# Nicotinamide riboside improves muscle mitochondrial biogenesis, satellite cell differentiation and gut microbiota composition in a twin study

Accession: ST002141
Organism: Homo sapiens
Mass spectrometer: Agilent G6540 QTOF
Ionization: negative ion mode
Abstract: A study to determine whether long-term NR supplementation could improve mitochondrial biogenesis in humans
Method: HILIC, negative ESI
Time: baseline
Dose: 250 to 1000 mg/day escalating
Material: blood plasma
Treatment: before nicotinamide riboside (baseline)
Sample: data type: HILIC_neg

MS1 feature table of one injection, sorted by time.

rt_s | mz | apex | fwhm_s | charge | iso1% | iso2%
252 | 537.001 | 1.1e3 | 10 | - | - | -
252 | 638.996 | 1.0e3 | 17 | - | - | -
252 | 544.993 | 1.0e3 | 26 | - | - | -
252 | 346.995 | 1.0e3 | 24 | - | - | -
252 | 747.004 | 9.3e2 | 10 | - | - | -
252 | 748.999 | 8.4e2 | 7 | - | - | -
252 | 587.000 | 8.4e2 | 4 | - | - | -
252 | 737.001 | 8.3e2 | 26 | - | - | -
252 | 398.994 | 8.2e2 | 8 | - | - | -
253 | 460.995 | 1.2e3 | 37 | - | - | -
253 | 302.992 | 1.1e3 | 20 | - | - | -
253 | 599.002 | 1.1e3 | 25 | - | - | -
253 | 406.995 | 1.1e3 | 9 | - | - | -
253 | 501.001 | 1.1e3 | 10 | - | - | -
253 | 203.083 | 1.0e3 | 3 | - | - | -
253 | 494.986 | 9.9e2 | 4 | - | - | -
253 | 735.004 | 9.7e2 | 7 | - | - | -
253 | 392.986 | 9.3e2 | 9 | - | - | -
253 | 252.992 | 9.0e2 | 9 | - | - | -
253 | 861.010 | 7.9e2 | 15 | - | - | -
254 | 642.995 | 1.0e3 | 9 | - | - | -
254 | 119.036 | 9.4e2 | 30 | - | - | -
254 | 602.997 | 9.1e2 | 23 | - | - | -
254 | 342.992 | 8.4e2 | 10 | - | - | -
254 | 838.999 | 8.3e2 | 4 | - | - | -
254 | 584.987 | 8.0e2 | 5 | - | - | -
254 | 803.004 | 8.0e2 | 31 | - | - | -
254 | 262.994 | 1.1e3 | 12 | - | - | -
254 | 336.994 | 1.0e3 | 6 | - | - | -
254 | 685.006 | 9.8e2 | 22 | - | - | -
254 | 717.002 | 9.4e2 | 26 | - | - | -
254 | 745.002 | 9.3e2 | 10 | - | - | -
254 | 719.003 | 8.9e2 | 12 | - | - | -
254 | 412.993 | 8.3e2 | 9 | - | - | -
255 | 510.999 | 1.2e3 | 22 | - | - | -
255 | 374.990 | 1.2e3 | 23 | - | - | -
255 | 448.992 | 9.8e2 | 4 | - | - | -
255 | 621.004 | 9.2e2 | 12 | - | - | -
255 | 312.991 | 8.2e2 | 11 | - | - | -
255 | 733.004 | 8.1e2 | 32 | - | - | -
